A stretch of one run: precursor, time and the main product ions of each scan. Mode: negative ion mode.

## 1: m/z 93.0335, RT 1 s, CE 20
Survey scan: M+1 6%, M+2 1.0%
Product m/z  int
93.0335  100
74.9896  2
65.0385  4

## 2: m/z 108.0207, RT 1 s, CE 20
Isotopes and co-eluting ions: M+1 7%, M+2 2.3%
Product m/z  int
108.0206  100
93.1131  1
91.9528  1
80.0257  3

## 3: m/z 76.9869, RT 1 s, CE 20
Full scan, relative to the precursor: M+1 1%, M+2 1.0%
Product m/z  int
76.9869  4
59.9841  100

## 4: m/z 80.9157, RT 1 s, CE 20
Product m/z  int
80.9640  2
80.9157  100

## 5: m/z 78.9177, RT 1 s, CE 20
Product m/z  int
78.9177  100
61.9884  1

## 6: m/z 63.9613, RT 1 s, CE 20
Product m/z  int
63.9914  2
63.9890  1
63.9613  100
63.9347  1

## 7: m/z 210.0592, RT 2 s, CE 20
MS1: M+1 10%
Product m/z  int
210.0591  100
146.0966  2
141.0007  24
89.9644  1
64.9691  10
63.9613  18

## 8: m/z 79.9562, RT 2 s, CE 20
Product m/z  int
79.9932  1
79.9562  100
79.9181  1

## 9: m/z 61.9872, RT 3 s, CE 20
Product m/z  int
61.9874  100

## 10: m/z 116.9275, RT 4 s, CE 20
Product m/z  int
116.9275  100
99.9247  24
90.0086  2
73.0283  2

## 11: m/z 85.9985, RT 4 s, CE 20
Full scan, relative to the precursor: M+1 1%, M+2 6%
Product m/z  int
85.9985  100
68.0131  1

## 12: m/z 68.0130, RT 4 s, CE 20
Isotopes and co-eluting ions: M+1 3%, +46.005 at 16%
Product m/z  int
68.0130  100
65.9974  4
50.0024  70

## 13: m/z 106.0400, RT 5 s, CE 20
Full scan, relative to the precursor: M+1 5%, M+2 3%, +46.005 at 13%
Product m/z  int
106.0400  100
79.0290  2
65.9974  2
65.0133  20
64.0181  12

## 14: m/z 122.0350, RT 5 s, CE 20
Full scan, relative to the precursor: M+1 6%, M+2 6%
Product m/z  int
122.0350  100
95.0239  14
94.0287  11
92.0244  8
82.0161  34
80.0129  3
79.0290  47
67.0291  3
66.0337  2
65.0134  9
64.0056  2
63.0369  1

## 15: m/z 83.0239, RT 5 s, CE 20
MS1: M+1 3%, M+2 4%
Product m/z  int
83.0239  100
68.0004  2
65.9974  2
65.0133  5
56.0004  1

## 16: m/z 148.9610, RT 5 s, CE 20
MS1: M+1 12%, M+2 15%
Product m/z  int
148.9610  100
141.9134  3
122.0349  8
122.0237  4
121.0512  3
107.0240  5
106.0400  16
74.9927  61
74.0567  3
65.9973  5
65.0133  4

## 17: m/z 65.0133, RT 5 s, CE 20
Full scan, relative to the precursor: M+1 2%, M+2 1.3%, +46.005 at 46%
Product m/z  int
65.0133  100
64.9861  1
64.0055  5

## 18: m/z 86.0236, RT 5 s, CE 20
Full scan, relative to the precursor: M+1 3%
Product m/z  int
86.0236  100
68.0130  8
58.0286  3
57.9923  3

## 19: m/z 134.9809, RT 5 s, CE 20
Product m/z  int
134.9809  100
107.0602  7
92.0242  39
88.0118  6
82.0399  9
76.9902  10
68.0130  10
66.0086  11
65.9974  37
65.0134  28

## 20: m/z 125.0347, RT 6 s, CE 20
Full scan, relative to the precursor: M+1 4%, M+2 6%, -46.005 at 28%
Product m/z  int
125.0346  100
101.0947  26
91.9273  29
84.0084  28
69.0334  45
67.0290  97
65.9974  44
61.0213  22

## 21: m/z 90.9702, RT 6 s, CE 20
Product m/z  int
90.9702  100
74.9896  22
65.0132  1
64.0181  6
64.0055  2
59.9661  3
50.0024  46

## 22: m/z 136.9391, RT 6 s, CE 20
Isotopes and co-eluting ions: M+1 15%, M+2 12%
Product m/z  int
136.9391  100
93.0334  1
79.9562  1
67.0289  1

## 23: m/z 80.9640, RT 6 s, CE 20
Product m/z  int
80.9640  100
65.0133  2
64.0181  1

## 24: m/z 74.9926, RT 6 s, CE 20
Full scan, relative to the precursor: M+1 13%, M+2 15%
Product m/z  int
74.9926  100
72.9918  1
59.9662  2

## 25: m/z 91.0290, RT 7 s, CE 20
Product m/z  int
91.0291  100
75.0204  1
74.9896  44
65.0134  2
64.0197  1
64.0181  7
64.0055  1
59.9661  3
50.0024  49

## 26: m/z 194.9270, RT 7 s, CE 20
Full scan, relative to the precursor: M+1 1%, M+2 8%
Product m/z  int
96.9590  100

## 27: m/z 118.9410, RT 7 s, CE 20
Product m/z  int
118.9410  100
95.9512  29

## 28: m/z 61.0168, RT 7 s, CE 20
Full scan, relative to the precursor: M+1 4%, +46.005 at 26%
Product m/z  int
60.9919  100
60.9669  1

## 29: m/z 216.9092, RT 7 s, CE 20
Product m/z  int
216.9094  4
136.9391  6
96.9590  100

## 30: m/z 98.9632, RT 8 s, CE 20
Product m/z  int
98.9630  100
81.9520  34
79.9562  3

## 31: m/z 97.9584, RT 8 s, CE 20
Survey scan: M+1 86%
Product m/z  int
97.9584  100
85.9916  1
80.9556  6
79.9562  1
79.0515  1
70.0286  1

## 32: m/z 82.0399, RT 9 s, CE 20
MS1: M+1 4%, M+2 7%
Product m/z  int
82.0399  100
66.0086  16
65.9974  8
64.0182  6

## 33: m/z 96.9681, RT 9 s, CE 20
Product m/z  int
79.9562  100

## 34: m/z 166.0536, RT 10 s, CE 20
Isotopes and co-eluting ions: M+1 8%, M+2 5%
Product m/z  int
166.0537  100
124.0872  1
124.0510  1
80.9641  3
79.9562  29
66.9016  1

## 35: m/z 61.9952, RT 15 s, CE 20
Product m/z  int
61.9872  100

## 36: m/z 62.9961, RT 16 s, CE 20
Product m/z  int
62.9962  100
60.9920  1

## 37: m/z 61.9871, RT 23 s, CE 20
Product m/z  int
61.9951  15
61.9872  100

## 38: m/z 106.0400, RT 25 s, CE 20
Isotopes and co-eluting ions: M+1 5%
Product m/z  int
106.0400  100
79.0289  1
65.0133  17
64.0181  15

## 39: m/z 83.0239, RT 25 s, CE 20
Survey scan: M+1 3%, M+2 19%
Product m/z  int
83.0239  100
78.0175  1
68.0004  2
65.0133  2
55.0178  1

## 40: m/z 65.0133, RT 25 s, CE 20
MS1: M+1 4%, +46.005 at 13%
Product m/z  int
65.0133  100
64.0055  5

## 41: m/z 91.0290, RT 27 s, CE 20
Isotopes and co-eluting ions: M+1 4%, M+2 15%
Product m/z  int
91.0290  100
78.8791  1
74.9896  31
65.0134  2
64.9284  1
64.0180  5
64.0055  2
59.9661  3
50.0024  42

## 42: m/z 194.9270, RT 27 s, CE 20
Product m/z  int
96.9590  100

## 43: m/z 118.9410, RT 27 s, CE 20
Product m/z  int
118.9410  100
95.9512  30

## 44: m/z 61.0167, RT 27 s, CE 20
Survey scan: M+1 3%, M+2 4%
Product m/z  int
61.0170  1
60.9919  100

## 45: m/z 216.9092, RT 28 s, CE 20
Product m/z  int
216.9094  3
136.9391  5
96.9590  100

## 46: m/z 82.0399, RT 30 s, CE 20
Product m/z  int
82.0399  100
73.0982  4
66.0086  15
65.9974  10
63.8833  5
62.9048  5

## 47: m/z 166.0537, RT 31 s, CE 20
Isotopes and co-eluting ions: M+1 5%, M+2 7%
Product m/z  int
166.0536  100
124.0867  1
80.9641  2
79.9562  31

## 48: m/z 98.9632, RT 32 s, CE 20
Product m/z  int
98.9630  100
81.9520  34

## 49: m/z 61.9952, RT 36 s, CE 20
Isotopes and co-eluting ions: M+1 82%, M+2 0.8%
Product m/z  int
61.9952  16
61.9872  100

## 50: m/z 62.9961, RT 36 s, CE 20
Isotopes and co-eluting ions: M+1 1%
Product m/z  int
62.9962  100

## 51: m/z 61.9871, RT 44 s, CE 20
Product m/z  int
61.9952  17
61.9872  100

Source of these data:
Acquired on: Q Exactive
Run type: pooled QC
Method: data-dependent acquisition, negative mode, collision energy 20
This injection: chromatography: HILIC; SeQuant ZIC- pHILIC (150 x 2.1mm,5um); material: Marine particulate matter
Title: Homarine catabolism: Isotope-tracing metabolomics experiments for cruise TN397
